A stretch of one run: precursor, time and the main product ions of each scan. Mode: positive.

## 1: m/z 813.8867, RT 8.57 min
peak(813.886, 100)
peak(150.079, 7)
peak(685.431, 7)
peak(689.214, 5)
peak(570.373, 5)
peak(157.097, 5)
peak(389.235, 5)
peak(368.212, 4)
peak(260.146, 4)
peak(491.319, 4)
peak(812.243, 4)
peak(811.695, 4)
peak(527.152, 4)
peak(453.788, 4)

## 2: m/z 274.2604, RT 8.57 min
peak(274.261, 100)
peak(256.249, 30)
peak(254.235, 9)
peak(106.058, 6)
peak(191.063, 5)

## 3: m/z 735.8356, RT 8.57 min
peak(735.837, 100)
peak(733.545, 12)
peak(733.485, 12)
peak(733.235, 9)
peak(732.989, 8)
peak(99.053, 7)
peak(482.311, 6)
peak(365.094, 5)
peak(569.400, 4)
peak(361.207, 4)
peak(439.280, 4)
peak(594.393, 4)
peak(389.249, 4)
peak(351.217, 3)

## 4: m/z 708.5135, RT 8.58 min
peak(551.326, 100)
peak(495.260, 89)
peak(607.394, 88)
peak(663.458, 85)
peak(608.391, 44)
peak(664.458, 43)
peak(552.333, 35)
peak(496.267, 29)
peak(365.099, 24)
peak(706.143, 24)
peak(706.484, 18)
peak(609.395, 12)
peak(665.459, 11)
peak(553.331, 11)

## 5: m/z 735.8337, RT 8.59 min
peak(735.838, 100)
peak(733.546, 12)
peak(733.238, 7)
peak(663.456, 5)
peak(117.066, 4)
peak(732.477, 4)
peak(365.098, 4)
peak(380.237, 4)
peak(389.240, 4)
peak(424.257, 4)
peak(337.188, 3)
peak(734.002, 3)
peak(732.998, 3)
peak(245.139, 3)

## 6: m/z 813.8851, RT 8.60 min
peak(813.887, 100)
peak(117.067, 9)
peak(186.104, 8)
peak(685.436, 8)
peak(233.160, 7)
peak(87.013, 7)
peak(505.326, 6)
peak(679.483, 5)
peak(132.076, 5)
peak(689.210, 5)
peak(811.398, 5)
peak(769.501, 5)
peak(810.788, 5)
peak(811.610, 5)

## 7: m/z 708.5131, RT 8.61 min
peak(551.328, 100)
peak(607.392, 95)
peak(495.263, 80)
peak(663.456, 67)
peak(608.393, 45)
peak(496.264, 40)
peak(552.330, 36)
peak(706.484, 36)
peak(706.147, 33)
peak(664.457, 27)
peak(365.096, 25)
peak(439.202, 23)
peak(706.820, 17)
peak(609.399, 14)

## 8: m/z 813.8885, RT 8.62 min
peak(813.886, 100)
peak(157.099, 8)
peak(454.775, 5)
peak(365.096, 5)
peak(425.259, 5)
peak(367.210, 5)
peak(599.388, 5)
peak(570.372, 4)
peak(769.493, 4)
peak(117.065, 4)
peak(483.820, 4)
peak(221.119, 4)
peak(783.507, 4)
peak(209.061, 4)

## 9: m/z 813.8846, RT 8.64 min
peak(813.884, 100)
peak(117.065, 11)
peak(810.513, 10)
peak(380.236, 8)
peak(811.523, 7)
peak(512.816, 6)
peak(685.445, 6)
peak(577.375, 6)
peak(157.098, 6)
peak(454.273, 5)
peak(811.719, 5)
peak(175.113, 5)
peak(400.257, 5)
peak(689.218, 5)

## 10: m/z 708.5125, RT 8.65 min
peak(551.327, 100)
peak(495.260, 90)
peak(607.388, 85)
peak(706.152, 71)
peak(663.453, 63)
peak(706.483, 57)
peak(608.395, 46)
peak(552.331, 44)
peak(664.456, 42)
peak(706.821, 40)
peak(365.096, 38)
peak(705.484, 30)
peak(496.260, 24)
peak(609.398, 17)

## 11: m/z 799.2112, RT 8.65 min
peak(799.210, 100)
peak(365.097, 6)
peak(117.064, 6)
peak(503.315, 6)
peak(797.535, 6)
peak(563.371, 5)
peak(157.099, 5)
peak(795.552, 5)
peak(374.222, 5)
peak(186.105, 4)
peak(797.218, 4)
peak(611.420, 4)
peak(749.323, 4)
peak(161.097, 4)

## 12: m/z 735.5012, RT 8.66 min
peak(735.499, 100)
peak(733.546, 14)
peak(175.113, 14)
peak(732.989, 13)
peak(733.735, 9)
peak(733.236, 9)
peak(186.103, 9)
peak(424.271, 7)
peak(482.306, 7)
peak(733.989, 6)
peak(490.302, 6)
peak(621.420, 6)
peak(721.159, 5)
peak(733.366, 5)

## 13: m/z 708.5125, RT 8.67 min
peak(551.325, 100)
peak(706.151, 83)
peak(706.483, 62)
peak(663.455, 56)
peak(495.265, 46)
peak(607.389, 45)
peak(706.820, 45)
peak(664.458, 41)
peak(608.396, 41)
peak(496.264, 30)
peak(365.094, 28)
peak(552.336, 28)
peak(705.481, 18)
peak(705.803, 11)

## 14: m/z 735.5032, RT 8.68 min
peak(735.501, 100)
peak(733.491, 18)
peak(733.543, 16)
peak(732.987, 12)
peak(733.743, 12)
peak(117.064, 11)
peak(733.231, 8)
peak(718.722, 7)
peak(437.187, 7)
peak(205.126, 6)
peak(365.090, 5)
peak(438.287, 5)
peak(233.165, 5)
peak(235.114, 5)

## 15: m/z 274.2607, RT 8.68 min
peak(274.260, 100)
peak(88.047, 21)
peak(256.248, 19)
peak(106.060, 12)
peak(102.063, 9)
peak(254.232, 8)
peak(70.033, 6)
peak(148.064, 6)
peak(213.995, 5)

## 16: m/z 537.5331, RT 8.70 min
peak(282.266, 100)
peak(283.270, 21)
peak(299.293, 18)
peak(281.280, 18)
peak(300.299, 5)
peak(537.534, 3)

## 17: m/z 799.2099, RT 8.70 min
peak(799.213, 100)
peak(797.708, 6)
peak(175.113, 6)
peak(737.503, 6)
peak(99.053, 5)
peak(467.302, 5)
peak(438.780, 5)
peak(132.074, 4)
peak(151.065, 4)
peak(302.203, 4)
peak(527.159, 4)
peak(263.147, 4)
peak(365.091, 4)
peak(796.524, 4)

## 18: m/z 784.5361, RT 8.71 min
peak(784.535, 100)
peak(124.061, 11)
peak(607.395, 8)
peak(559.516, 6)
peak(781.507, 5)
peak(437.194, 4)
peak(583.387, 4)
peak(496.319, 4)
peak(519.324, 4)
peak(381.229, 4)
peak(781.370, 4)
peak(525.360, 3)
peak(782.530, 3)
peak(620.408, 3)

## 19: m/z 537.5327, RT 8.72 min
peak(282.266, 100)
peak(299.293, 23)
peak(283.270, 19)
peak(281.282, 16)
peak(300.295, 5)

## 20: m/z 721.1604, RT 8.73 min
peak(721.159, 100)
peak(685.441, 23)
peak(663.457, 11)
peak(718.982, 6)
peak(607.394, 6)
peak(551.325, 6)
peak(718.722, 5)
peak(373.235, 5)
peak(718.479, 5)
peak(186.104, 4)
peak(496.323, 4)
peak(719.582, 4)
peak(608.392, 4)
peak(719.411, 4)

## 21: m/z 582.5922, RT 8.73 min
peak(282.267, 100)
peak(299.293, 38)
peak(283.270, 23)
peak(281.282, 23)
peak(537.534, 18)
peak(300.299, 12)
peak(527.156, 7)
peak(538.535, 7)
peak(365.096, 4)
peak(184.959, 4)
peak(539.537, 4)
peak(579.345, 3)

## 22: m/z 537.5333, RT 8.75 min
peak(282.266, 100)
peak(283.268, 18)
peak(299.293, 17)
peak(281.282, 16)
peak(300.298, 3)

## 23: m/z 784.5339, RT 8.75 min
peak(784.536, 100)
peak(781.760, 6)
peak(781.516, 5)
peak(439.274, 5)
peak(583.395, 5)
peak(737.509, 4)
peak(679.456, 4)
peak(87.014, 4)
peak(329.141, 4)
peak(115.044, 4)
peak(124.063, 4)
peak(559.511, 4)
peak(781.275, 4)
peak(165.080, 3)

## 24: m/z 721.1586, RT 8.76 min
peak(721.160, 100)
peak(685.438, 35)
peak(663.450, 12)
peak(607.395, 11)
peak(186.103, 6)
peak(117.064, 6)
peak(719.578, 5)
peak(87.014, 5)
peak(295.188, 5)
peak(719.489, 4)
peak(496.261, 4)
peak(184.958, 4)
peak(664.467, 4)
peak(380.751, 4)

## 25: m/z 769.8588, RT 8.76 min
peak(769.859, 100)
peak(365.091, 8)
peak(767.470, 5)
peak(767.707, 5)
peak(563.376, 5)
peak(409.765, 5)
peak(395.755, 5)
peak(99.053, 4)
peak(402.243, 4)
peak(766.555, 4)
peak(512.341, 4)
peak(118.068, 4)
peak(281.169, 4)
peak(585.370, 4)

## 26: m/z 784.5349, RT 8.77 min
peak(784.532, 100)
peak(613.400, 9)
peak(781.511, 8)
peak(497.314, 7)
peak(447.283, 6)
peak(124.062, 5)
peak(559.516, 5)
peak(117.062, 5)
peak(781.016, 5)
peak(781.746, 5)
peak(781.705, 4)
peak(496.320, 4)
peak(563.359, 4)
peak(293.166, 4)

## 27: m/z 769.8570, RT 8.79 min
peak(769.858, 100)
peak(117.064, 9)
peak(99.053, 6)
peak(766.502, 6)
peak(767.467, 5)
peak(767.544, 5)
peak(317.174, 4)
peak(467.284, 4)
peak(686.464, 4)
peak(425.193, 4)
peak(504.815, 4)
peak(756.534, 4)
peak(133.057, 4)
peak(446.938, 3)

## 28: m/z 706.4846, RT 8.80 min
peak(706.484, 100)
peak(663.456, 24)
peak(607.391, 20)
peak(551.326, 16)
peak(365.095, 15)
peak(495.262, 10)
peak(664.459, 10)
peak(608.398, 7)
peak(552.343, 7)
peak(186.103, 6)
peak(175.114, 5)
peak(496.263, 5)
peak(679.468, 5)
peak(467.306, 5)

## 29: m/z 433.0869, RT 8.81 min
peak(365.095, 100)
peak(267.031, 50)
peak(366.104, 9)
peak(431.317, 8)
peak(184.962, 8)
peak(431.219, 7)
peak(347.088, 7)
peak(207.006, 6)
peak(184.867, 5)
peak(431.277, 5)
peak(430.311, 5)
peak(188.997, 5)
peak(317.083, 5)
peak(176.044, 5)

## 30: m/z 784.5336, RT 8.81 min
peak(784.535, 100)
peak(781.013, 9)
peak(117.065, 9)
peak(438.292, 8)
peak(118.060, 7)
peak(584.379, 7)
peak(186.105, 6)
peak(642.435, 6)
peak(233.158, 6)
peak(782.721, 6)
peak(124.062, 5)
peak(468.302, 5)
peak(781.729, 5)
peak(780.521, 4)

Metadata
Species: Amycolatopsis sp. AA4
MS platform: impact HD
Study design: Amycolatopsis sp. AA4 was grown on ISP2 agar and extracted to profile its metabolites by LC-MS/MS. Culture extracts are run alongside uninoculated medium controls, analysis blanks and pooled QC samples.
This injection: time: 4 days; medium: ISP2 agar; extract: 50% methanol in water; method: C18 reversed phase, positive ESI, Q-TOF (impact HD); strain: AA4; genome: CP024894
Study: Amycolatopsis sp AA4 - small dataset
Accession: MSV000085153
